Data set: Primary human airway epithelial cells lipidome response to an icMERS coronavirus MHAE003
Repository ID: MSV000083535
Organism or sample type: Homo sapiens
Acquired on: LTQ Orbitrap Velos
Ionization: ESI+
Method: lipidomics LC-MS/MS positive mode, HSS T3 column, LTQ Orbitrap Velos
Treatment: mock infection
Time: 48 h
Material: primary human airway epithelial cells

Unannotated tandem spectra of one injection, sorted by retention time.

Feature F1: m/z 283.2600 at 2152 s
|m/z|intensité (%)|
|---|---|
|127.1617|59|
|127.8578|22|
|163.1640|39|
|169.1436|27|
|215.0067|29|
|237.2357|100|

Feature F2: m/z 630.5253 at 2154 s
|m/z|intensité (%)|
|---|---|
|432.4884|6|
|475.6579|7|
|476.5789|8|
|517.6595|15|
|518.5968|100|
|519.5834|3|
|543.6768|2|
|544.6832|6|

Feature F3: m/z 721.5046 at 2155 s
|m/z|intensité (%)|
|---|---|
|184.1403|100|
|577.8995|21|
|597.7277|41|
|606.8283|38|
|623.7876|46|
|661.7897|19|
|663.7198|50|
|703.1211|80|
|703.9326|56|
|704.8025|25|

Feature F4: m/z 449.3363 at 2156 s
|m/z|intensité (%)|
|---|---|
|123.1493|9|
|137.0891|3|
|361.3634|3|
|389.4486|23|
|390.1924|3|
|393.4848|6|
|404.6778|3|
|431.4648|100|
|432.4407|5|
|433.3075|6|

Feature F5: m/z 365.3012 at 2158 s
|m/z|intensité (%)|
|---|---|
|137.0627|82|
|239.2785|70|
|267.2992|55|
|291.2992|44|
|295.3303|57|
|305.3664|100|
|309.3555|96|
|335.2903|44|
|337.4070|79|
|348.3944|76|

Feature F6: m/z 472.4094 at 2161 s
|m/z|intensité (%)|
|---|---|
|230.2378|18|
|248.2685|49|
|386.4601|28|
|387.4466|21|
|413.4347|10|
|416.4865|21|
|421.3969|13|
|427.4884|26|
|429.3251|16|
|455.5101|100|

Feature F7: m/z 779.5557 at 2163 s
|m/z|intensité (%)|
|---|---|
|594.7465|28|
|638.8361|39|
|639.9757|22|
|681.8562|28|
|719.8813|21|
|720.8091|36|
|721.9202|28|
|736.7595|37|
|761.7892|100|
|762.7560|49|

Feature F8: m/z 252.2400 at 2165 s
|m/z|intensité (%)|
|---|---|
|117.9738|3|
|140.1632|100|
|180.9050|66|
|193.9671|8|
|196.1091|5|
|210.2644|3|
|210.9222|3|

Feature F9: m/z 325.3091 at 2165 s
|m/z|intensité (%)|
|---|---|
|69.0878|74|
|224.1470|2|
|258.3239|100|
|259.1670|6|
|266.1407|6|
|284.3514|13|
|291.1660|3|
|294.3493|3|
|308.3256|27|
|309.2281|10|

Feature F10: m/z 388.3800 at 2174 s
|m/z|intensité (%)|
|---|---|
|248.2958|3|
|332.3731|23|
|333.3614|8|
|344.4154|6|
|346.4126|18|
|347.3850|4|
|353.4316|3|
|355.3593|11|
|371.4154|100|
|372.0782|4|

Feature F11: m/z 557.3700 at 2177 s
|m/z|intensité (%)|
|---|---|
|295.1458|8|
|445.2499|43|
|501.3126|100|
|557.3746|71|

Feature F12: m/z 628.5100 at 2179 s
|m/z|intensité (%)|
|---|---|
|473.5715|28|
|475.5645|35|
|488.5531|11|
|501.5877|13|
|516.5469|31|
|517.5749|25|
|542.6162|26|
|543.6149|16|
|610.7134|100|
|613.7256|22|

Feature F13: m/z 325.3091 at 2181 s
|m/z|intensité (%)|
|---|---|
|137.1079|42|
|151.0313|16|
|153.2014|17|
|203.0881|16|
|207.1915|25|
|226.8951|40|
|255.2499|100|
|265.2569|25|
|279.1444|19|
|279.8251|17|

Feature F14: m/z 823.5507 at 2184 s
|m/z|intensité (%)|
|---|---|
|287.1732|29|
|638.8326|29|
|736.7153|27|
|738.6924|28|
|763.8245|56|
|764.7980|51|
|780.8929|27|
|787.7892|44|
|805.7992|100|
|806.9298|26|

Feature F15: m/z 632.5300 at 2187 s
|m/z|intensité (%)|
|---|---|
|433.5308|17|
|463.5377|3|
|464.5322|3|
|518.6664|28|
|519.6334|100|
|520.6078|98|
|521.4180|3|
|544.6608|4|
|545.6691|10|
|546.6813|15|

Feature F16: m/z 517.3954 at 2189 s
|m/z|intensité (%)|
|---|---|
|362.4215|7|
|363.4481|7|
|364.4408|21|
|390.4458|5|
|430.9140|7|
|431.5281|100|
|432.3848|4|
|461.4839|25|
|487.5845|46|
|499.5829|12|

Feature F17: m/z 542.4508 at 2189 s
|m/z|intensité (%)|
|---|---|
|243.0172|5|
|385.3036|5|
|387.3211|8|
|413.3385|28|
|430.3279|5|
|441.3690|6|
|456.3930|58|
|469.4011|10|
|499.3991|36|
|542.4538|100|

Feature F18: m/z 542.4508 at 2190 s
|m/z|intensité (%)|
|---|---|
|431.4973|18|
|456.4941|100|
|457.2549|12|
|469.5638|12|
|479.6637|14|
|486.4817|32|
|499.5365|65|
|507.5795|17|
|524.6084|48|
|525.4937|39|

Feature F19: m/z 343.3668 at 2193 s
|m/z|intensité (%)|
|---|---|
|106.9129|10|
|135.0765|11|
|158.0923|10|
|180.8358|9|
|209.2542|9|
|240.2328|16|
|259.2059|61|
|299.3127|14|
|312.2975|100|
|343.3714|91|

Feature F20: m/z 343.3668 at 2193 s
|m/z|intensité (%)|
|---|---|
|123.0558|15|
|135.8904|28|
|224.0725|14|
|229.1581|41|
|243.2952|42|
|255.2068|29|
|260.1142|14|
|273.1430|21|
|307.3722|15|
|324.6674|100|

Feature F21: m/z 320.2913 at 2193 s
|m/z|intensité (%)|
|---|---|
|95.0854|9|
|106.9135|6|
|109.1013|9|
|124.0390|6|
|133.0995|5|
|164.1174|11|
|184.0963|6|
|201.1913|6|
|238.2018|7|
|320.2935|100|

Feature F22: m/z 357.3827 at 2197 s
|m/z|intensité (%)|
|---|---|
|133.1727|32|
|190.2336|24|
|217.2195|36|
|265.3137|30|
|269.0692|15|
|291.3371|30|
|300.3470|36|
|329.3758|16|
|340.4215|100|
|348.9397|16|

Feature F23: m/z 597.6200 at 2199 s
|m/z|intensité (%)|
|---|---|
|201.1850|4|
|251.2513|8|
|341.2758|10|
|383.3804|7|
|475.5076|9|
|487.5079|25|
|489.4619|40|
|505.4582|38|
|579.5536|100|
|580.5472|11|

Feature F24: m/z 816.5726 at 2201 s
|m/z|intensité (%)|
|---|---|
|184.1741|11|
|631.7563|73|
|675.8401|15|
|702.7554|13|
|757.6781|10|
|780.7729|9|
|782.7904|77|
|798.7650|100|
|799.8154|20|
|808.4154|13|

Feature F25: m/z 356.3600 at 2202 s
|m/z|intensité (%)|
|---|---|
|160.2059|7|
|175.2122|7|
|266.9975|8|
|268.1997|8|
|269.1097|14|
|272.2642|13|
|296.3085|20|
|299.3393|10|
|328.6655|21|
|339.3694|100|

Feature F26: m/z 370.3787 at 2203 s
|m/z|intensité (%)|
|---|---|
|116.9680|24|
|118.9836|3|
|159.0148|2|
|192.8971|2|
|195.0358|100|
|268.9497|8|
|310.9967|7|
|329.0072|5|
|353.0437|2|
|353.3608|5|

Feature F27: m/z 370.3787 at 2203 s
|m/z|intensité (%)|
|---|---|
|147.1858|6|
|195.0951|12|
|287.2646|9|
|295.1990|11|
|313.3915|3|
|329.1680|50|
|330.0891|5|
|354.4380|11|
|355.2525|100|
|355.9708|3|

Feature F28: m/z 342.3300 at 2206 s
|m/z|intensité (%)|
|---|---|
|111.1501|9|
|188.1538|8|
|211.1710|6|
|227.1776|11|
|297.3692|35|
|299.2255|8|
|307.3472|15|
|312.2233|100|
|313.3617|42|
|323.4033|7|

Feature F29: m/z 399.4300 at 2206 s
|m/z|intensité (%)|
|---|---|
|101.0959|13|
|111.0439|16|
|129.0546|19|
|143.0099|8|
|149.0595|9|
|199.0727|100|
|217.1234|6|
|299.1616|35|
|357.3561|9|
|381.3162|18|

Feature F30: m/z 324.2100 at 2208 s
|m/z|intensité (%)|
|---|---|
|95.1113|12|
|98.9576|16|
|111.1164|19|
|123.1357|21|
|125.1625|12|
|240.3051|22|
|264.3246|41|
|279.1391|100|
|280.3225|14|
|281.3362|9|
